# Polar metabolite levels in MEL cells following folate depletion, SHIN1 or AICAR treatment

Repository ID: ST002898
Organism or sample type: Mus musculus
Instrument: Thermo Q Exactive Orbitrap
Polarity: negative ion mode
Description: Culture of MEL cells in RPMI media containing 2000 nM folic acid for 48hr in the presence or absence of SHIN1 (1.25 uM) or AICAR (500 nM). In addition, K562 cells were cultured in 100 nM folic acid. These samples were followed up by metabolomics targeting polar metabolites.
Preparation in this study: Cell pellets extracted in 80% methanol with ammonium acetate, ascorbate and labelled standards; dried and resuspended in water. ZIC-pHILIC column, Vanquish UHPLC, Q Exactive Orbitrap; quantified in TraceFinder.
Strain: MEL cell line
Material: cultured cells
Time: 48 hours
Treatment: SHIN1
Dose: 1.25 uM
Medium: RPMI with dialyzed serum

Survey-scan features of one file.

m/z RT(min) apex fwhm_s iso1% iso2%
180.926 17.91 1.2e5 28 - -
362.891 17.91 1.0e5 20 - -
82.973 17.91 1.0e5 27 - -
540.818 17.91 1.0e5 10 - -
833.217 17.91 8.2e4 9 - -
205.966 17.91 7.2e4 13 - -
335.397 17.93 5.9e5 20 - -
739.260 17.93 5.7e5 16 18 -
269.927 17.93 4.4e5 23 - -
772.248 17.93 3.9e5 18 100 -
830.051 17.93 3.7e5 11 - -
134.973 17.93 3.5e5 31 - -
228.941 17.93 3.1e5 28 - -
454.351 17.93 2.4e5 14 66 -
400.889 17.93 2.4e5 18 - -
188.946 17.93 2.3e5 24 - -
277.924 17.93 2.2e5 20 - -
873.715 17.93 2.1e5 11 - -
527.329 17.93 2.0e5 18 - -
344.877 17.93 1.9e5 10 - -
373.884 17.93 1.7e5 21 - -
505.834 17.93 1.5e5 17 - -
402.371 17.93 1.5e5 14 - -
800.730 17.93 1.4e5 11 - -
168.961 17.93 1.3e5 16 - -
586.817 17.93 1.2e5 17 - -
76.199 17.93 1.0e5 17 - -
609.792 17.93 1.0e5 21 - -
749.764 17.93 9.4e4 17 - -
82.085 17.93 8.3e4 13 - -
91.720 17.93 7.9e4 30 - -
87.974 17.93 5.9e4 7 - -
295.405 17.95 6.4e5 18 - -
188.948 17.95 3.9e5 26 - -
759.410 17.95 3.8e5 14 - -
162.967 17.95 3.7e5 28 - -
82.975 17.95 3.7e5 27 - -
878.709 17.95 3.5e5 13 - -
865.373 17.95 3.5e5 6 - -
737.418 17.95 3.2e5 13 - -
938.678 17.95 3.2e5 14 - -
808.062 17.95 2.8e5 11 - -
100.001 17.95 2.7e5 21 - -
780.235 17.95 2.6e5 10 58 -
420.864 17.95 2.0e5 18 - -
991.662 17.95 1.8e5 10 - -
588.299 17.95 1.7e5 9 - -
936.016 17.95 1.7e5 13 - -
900.694 17.95 1.7e5 18 - -
347.907 17.95 1.5e5 13 - -
439.862 17.95 1.4e5 13 - -
409.867 17.95 1.4e5 26 - -
397.860 17.95 1.3e5 28 - -
142.982 17.95 1.3e5 36 - -
949.347 17.95 1.3e5 11 - -
715.757 17.95 1.2e5 10 - -
165.973 17.95 1.2e5 20 - -
73.977 17.95 1.2e5 18 - -
821.721 17.95 1.1e5 7 - -
720.767 17.95 1.0e5 17 - -
163.015 17.95 7.9e4 11 - -
83.725 17.95 7.7e4 21 - -
145.983 17.98 7.7e5 17 - -
852.713 17.98 5.4e5 13 - -
832.714 17.98 4.9e5 13 25 -
885.697 17.98 4.1e5 13 - -
688.766 17.98 4.0e5 10 - -
724.087 17.98 3.6e5 11 - -
694.266 17.98 2.7e5 11 117 -
208.954 17.98 2.2e5 27 - -
914.025 17.98 2.2e5 9 - -
662.774 17.98 2.0e5 9 - -
866.720 17.98 1.9e5 16 - -
386.880 17.98 1.8e5 23 - -
702.097 17.98 1.5e5 17 - -
932.695 17.98 1.4e5 21 - -
296.918 17.98 1.4e5 14 - -
228.840 17.98 9.9e4 23 - -
351.890 17.98 8.8e4 7 - -
240.950 17.98 8.6e4 17 - -
162.905 17.98 7.0e4 28 - -
779.733 18.00 9.1e5 11 17 -
746.745 18.00 9.1e5 14 22 -
946.667 18.00 8.0e5 14 - -
641.282 18.00 3.0e5 10 95 -
727.251 18.00 3.0e5 10 75 -
905.693 18.00 2.9e5 16 - -
794.731 18.00 2.8e5 17 - -
621.286 18.00 2.6e5 10 92 -
843.385 18.00 2.4e5 11 - -
674.270 18.00 2.3e5 10 117 -
958.677 18.00 2.3e5 9 - -
800.056 18.00 1.9e5 10 - -
747.247 18.00 1.8e5 13 114 -
924.681 18.00 1.6e5 10 - -
768.742 18.00 1.6e5 13 - -
835.376 18.00 1.5e5 10 - -
331.893 18.00 1.3e5 26 - -
349.389 18.00 1.1e5 18 - -
729.412 18.00 9.2e4 13 - -
409.356 18.02 6.6e5 13 - -
799.729 18.02 6.5e5 13 - -
774.730 18.02 1.7e5 6 - -
880.694 18.02 1.6e5 11 - -
913.680 18.02 1.5e5 7 - -
322.886 18.02 1.5e5 14 - -
800.230 18.02 1.3e5 13 - -
606.788 18.02 1.0e5 10 - -
418.865 18.02 7.3e4 10 - -
596.286 18.02 7.0e4 9 - -
461.836 18.05 6.4e5 16 13 -
668.764 18.05 4.3e5 11 - -
787.720 18.05 3.7e5 9 43 -
534.814 18.05 2.6e5 17 - -
702.253 18.05 1.4e5 7 130 -
542.801 18.05 1.3e5 9 - -
870.701 18.05 1.2e5 7 - -
764.734 18.05 1.2e5 13 - -
554.812 18.05 1.0e5 18 - -
629.274 18.05 9.7e4 10 - -
681.755 18.07 5.9e5 10 28 -
648.768 18.07 5.8e5 10 31 -
701.750 18.07 5.2e5 11 34 -
302.890 18.07 4.8e5 11 - -
376.370 18.07 3.9e5 14 - -
754.734 18.07 3.8e5 11 49 -
356.374 18.07 3.7e5 13 - -
500.824 18.07 3.7e5 17 - -
962.640 18.07 3.6e5 13 - -
807.716 18.07 3.4e5 10 - -
689.741 18.07 3.0e5 10 27 -
860.699 18.07 2.6e5 9 - -
122.963 18.07 1.8e5 14 - -
343.384 18.07 1.7e5 11 - -
682.257 18.07 1.5e5 7 107 -
694.091 18.07 1.4e5 9 - -
496.826 18.07 1.3e5 10 - -
514.818 18.07 1.2e5 13 - -
893.684 18.07 1.2e5 11 - -
948.669 18.07 1.1e5 7 - -
222.915 18.07 1.1e5 17 - -
750.712 18.09 5.8e5 11 22 18
595.784 18.09 4.9e5 11 26 -
575.788 18.09 4.6e5 10 - -
469.823 18.09 4.6e5 9 20 -
656.754 18.09 3.8e5 9 26 -
742.722 18.09 3.1e5 7 - -
709.738 18.09 2.8e5 9 - -
762.721 18.09 2.7e5 7 - -
795.707 18.09 2.1e5 10 - -
770.709 18.09 1.5e5 7 - -
100.982 18.09 1.5e5 10 - -
815.702 18.09 1.4e5 7 - -
384.357 18.09 1.4e5 10 - -
708.758 18.09 1.1e5 11 - -
858.678 18.09 1.0e5 7 - -
940.658 18.09 6.1e4 6 - -
856.677 18.12 6.2e5 10 - -
636.758 18.12 3.8e5 9 - -
603.771 18.12 3.5e5 9 47 -
611.760 18.12 2.9e5 9 41 -
417.343 18.12 2.2e5 10 - -
580.771 18.12 1.7e5 13 - -
823.689 18.12 1.4e5 7 - -
550.788 18.12 1.3e5 6 - -
896.669 18.12 1.2e5 6 - -
204.901 18.12 1.0e5 13 - -
686.738 18.12 1.0e5 10 - -
224.921 18.12 7.1e4 14 - -
293.898 18.12 6.7e4 9 - -
372.877 18.12 5.6e4 11 - -
328.888 18.14 3.7e5 17 - -
477.810 18.14 3.1e5 9 27 -
583.775 18.14 2.9e5 9 - -
697.728 18.14 2.7e5 7 - -
684.740 18.14 2.7e5 9 - -
664.741 18.14 2.2e5 9 - -
591.762 18.14 1.9e5 9 - -
978.615 18.14 1.9e5 7 - -
717.724 18.14 1.8e5 9 - -
803.692 18.14 1.7e5 6 - -
425.330 18.14 1.7e5 6 - -
758.699 18.14 1.7e5 6 - -
364.361 18.14 1.3e5 10 - -
778.695 18.14 1.1e5 9 - -
724.732 18.14 1.1e5 7 - -
388.867 18.14 7.2e4 10 - -
140.939 18.17 5.7e5 9 - -
391.842 18.17 4.5e5 9 37 -
766.686 18.17 4.5e5 9 - -
872.651 18.17 4.0e5 10 - -
485.797 18.17 3.6e5 9 - -
516.798 18.17 3.0e5 11 - -
705.715 18.17 2.2e5 6 - -
700.713 18.17 2.2e5 9 - -
725.711 18.17 2.1e5 7 - -
652.732 18.17 2.0e5 10 51 -
672.728 18.17 1.7e5 6 - -
619.747 18.17 1.7e5 7 51 -
286.896 18.17 1.4e5 10 - -
713.704 18.17 1.3e5 7 - -
680.717 18.17 1.3e5 7 - -
784.659 18.17 1.0e5 7 - -
638.737 18.17 9.5e4 9 - -
134.985 18.17 9.1e4 23 - -
372.348 18.17 8.3e4 7 - -
558.775 18.17 8.2e4 6 - -
169.098 18.17 6.4e4 70 - -
344.851 18.17 5.5e4 13 - -
371.846 18.19 7.7e5 9 27 -
222.923 18.19 7.2e5 16 - -
594.746 18.19 5.8e5 9 - -
660.719 18.19 5.6e5 9 23 32
888.624 18.19 3.4e5 7 - -
782.659 18.19 2.8e5 9 - -
399.830 18.19 2.1e5 9 - -
599.749 18.19 2.0e5 6 40 -
493.784 18.19 2.0e5 9 52 -
607.736 18.19 2.0e5 9 29 -
358.857 18.19 1.7e5 9 - -
904.597 18.19 1.4e5 9 - -
733.699 18.19 8.4e4 7 - -
394.860 18.19 7.4e4 14 - -
112.962 18.19 7.3e4 20 - -
440.802 18.21 5.0e5 9 38 -
288.895 18.21 4.2e5 16 - -
676.695 18.21 3.9e5 9 - -
532.771 18.21 3.4e5 9 - -
610.722 18.21 3.2e5 10 - -
379.833 18.21 3.2e5 9 - -
180.932 18.21 2.9e5 14 - -
556.753 18.21 2.6e5 9 - -
300.872 18.21 2.6e5 11 - -
798.634 18.21 2.0e5 9 - -
161.957 18.21 1.9e5 16 - -
627.734 18.21 1.7e5 7 46 -
344.862 18.21 1.7e5 14 - -
668.706 18.21 1.6e5 7 - -
387.821 18.21 1.5e5 6 - -
380.832 18.21 1.5e5 7 - -
615.724 18.21 1.4e5 6 56 -
716.687 18.21 1.3e5 7 - -
410.834 18.21 1.3e5 11 - -
596.745 18.21 1.3e5 13 - -
612.720 18.21 1.1e5 9 - -
566.762 18.21 9.6e4 6 - -
388.852 18.21 8.5e4 11 - -
794.669 18.21 7.2e4 6 - -
534.770 18.21 6.0e4 6 - -
570.728 18.24 7.2e5 9 7 29
304.869 18.24 4.7e5 13 - -
548.745 18.24 2.8e5 10 - -
692.668 18.24 2.4e5 10 33 50
506.753 18.24 2.1e5 10 - -
501.771 18.24 1.9e5 7 - -
426.808 18.24 1.6e5 12 - -
814.607 18.24 1.5e5 9 - -
509.758 18.24 1.2e5 7 - -
920.571 18.24 1.1e5 7 - -
282.903 18.24 9.6e4 16 - -
651.696 18.24 9.4e4 6 - -
550.743 18.24 9.2e4 10 - -
800.633 18.24 8.8e4 6 - -
684.681 18.24 8.7e4 6 - -
936.545 18.24 8.7e4 7 - -
140.945 18.24 7.6e4 19 - -
196.906 18.24 7.4e4 14 - -
732.660 18.24 7.0e4 10 - -
734.659 18.24 6.8e4 6 - -
407.817 18.24 6.3e4 9 - -
386.814 18.24 5.5e4 7 - -
504.755 18.26 7.7e5 10 - -
626.695 18.26 2.4e5 9 - -
588.700 18.26 1.8e5 10 - -
456.776 18.26 1.6e5 10 41 -
708.642 18.26 1.5e5 9 - -
216.931 18.26 9.9e4 20 - -
670.684 18.26 9.1e4 10 - -
654.711 18.26 8.6e4 10 - -
832.580 18.26 7.2e4 6 - -
244.931 18.26 7.2e4 16 - -
952.521 18.26 6.4e4 7 - -
748.635 18.26 6.0e4 7 - -
395.808 18.26 5.9e4 7 - -
586.702 18.29 4.4e5 10 - -
194.908 18.29 4.3e5 17 - -
520.729 18.29 4.0e5 12 - -
442.782 18.29 2.3e5 14 - -
564.720 18.29 2.1e5 12 - -
238.897 18.29 1.8e5 19 - -
158.950 18.29 1.6e5 17 - -
282.887 18.29 1.5e5 14 - -
404.826 18.29 1.3e5 14 - -
360.836 18.29 1.3e5 14 - -
97.984 18.29 1.3e5 28 - -
642.669 18.29 1.2e5 10 - -
830.580 18.29 1.1e5 7 - -
139.945 18.29 1.1e5 23 - -
724.616 18.29 9.6e4 12 - -
566.718 18.29 9.4e4 10 - -
628.694 18.29 8.7e4 10 - -
238.889 18.29 8.4e4 20 - -
525.731 18.29 8.2e4 9 - -
517.745 18.29 7.5e4 7 - -
444.780 18.29 7.1e4 12 - -
306.867 18.29 6.6e4 14 - -
710.641 18.29 6.5e4 10 - -
602.676 18.31 2.9e5 13 - -
522.727 18.31 1.7e5 13 - -
686.661 18.31 9.7e4 9 - -
224.883 18.31 9.1e4 16 - -
846.556 18.31 8.3e4 9 - -
848.554 18.31 6.7e4 9 - -
644.668 18.31 5.8e4 10 - -
316.846 18.31 5.5e4 14 - -
320.843 18.33 9.1e5 16 - -
580.694 18.33 2.3e5 13 11 49
604.674 18.33 1.3e5 12 - -
658.643 18.33 8.7e4 9 - -
702.634 18.33 7.1e4 12 - -
280.849 18.33 7.1e4 16 - -
262.903 18.33 6.7e4 15 - -
704.633 18.33 6.0e4 10 - -
380.822 18.33 5.5e4 13 - -
660.641 18.33 5.5e4 12 - -
538.701 18.36 1.0e5 13 - -
298.876 18.36 8.0e4 17 - -
740.589 18.36 6.9e4 13 - -
210.882 18.36 6.8e4 16 - -
718.607 18.36 5.9e4 15 - -
223.888 18.36 5.6e4 17 - -
216.915 18.38 7.9e5 22 - -
74.968 18.38 3.5e5 26 - -
458.755 18.38 2.9e5 13 - -
260.905 18.38 2.8e5 22 - -
420.800 18.38 2.7e5 16 - -
536.703 18.38 2.3e5 13 - -
322.841 18.38 2.1e5 17 - -
618.651 18.38 1.8e5 13 11 52
218.914 18.38 1.4e5 23 - -
177.931 18.38 1.2e5 19 - -
460.753 18.38 1.1e5 13 - -
98.949 18.38 8.2e4 13 - -
680.653 18.38 6.5e4 12 - -
500.707 18.38 6.0e4 13 - -
382.843 18.38 5.5e4 13 - -
496.711 18.41 5.2e5 15 - -
172.926 18.41 4.1e5 20 - -
298.861 18.41 2.7e5 18 - -
498.709 18.41 2.5e5 15 - -
254.871 18.41 2.0e5 19 - -
596.668 18.41 1.6e5 15 - -
598.666 18.41 1.0e5 15 - -
552.676 18.41 9.9e4 18 - -
141.973 18.41 9.7e4 28 - -
422.797 18.41 9.6e4 16 - -
376.810 18.41 8.8e4 15 - -
398.817 18.41 8.8e4 16 - -
300.859 18.41 7.6e4 13 - -
232.905 18.41 7.5e4 21 - -
520.755 18.41 7.2e4 13 - -
362.795 18.41 7.1e4 13 - -
554.676 18.41 6.9e4 12 - -
378.769 18.41 6.7e4 10 - -
150.947 18.41 6.1e4 23 - -
418.762 18.41 5.7e4 13 - -
156.913 18.43 5.2e5 20 - -
436.773 18.43 3.8e5 16 - -
430.739 18.43 3.2e5 16 - -
172.917 18.43 1.5e5 32 - -
438.771 18.43 1.3e5 15 - -
116.955 18.43 1.3e5 16 - -
634.625 18.43 1.1e5 16 - -
254.862 18.43 8.2e4 27 - -
174.924 18.43 6.9e4 20 - -
392.785 18.43 5.7e4 12 - -
512.685 18.46 2.3e5 13 - -
474.729 18.46 1.8e5 15 - -
432.737 18.46 1.3e5 15 - -
514.683 18.46 1.3e5 13 - -
116.963 18.46 1.1e5 25 - -
536.728 18.46 9.5e4 15 - -
476.727 18.46 7.6e4 16 - -
296.823 18.46 7.3e4 16 - -
240.857 18.48 1.4e5 18 - -
117.955 18.48 9.1e4 31 - -
314.850 18.48 5.8e4 19 - -
612.643 18.48 5.7e4 15 - -
156.939 18.50 9.0e4 25 - -
116.955 18.53 9.5e4 22 - -
224.165 18.55 6.7e4 40 - -
194.949 18.55 5.7e4 21 - -
164.056 18.55 5.7e4 49 - -
120.972 18.58 2.2e5 104 - -
94.993 18.63 4.7e5 28 - -
173.009 18.65 2.7e5 68 10 -
96.977 18.68 8.9e4 14 - -
156.908 18.73 7.2e4 105 - -
75.009 18.75 1.9e5 6 - -
120.972 18.78 1.9e5 15 - -
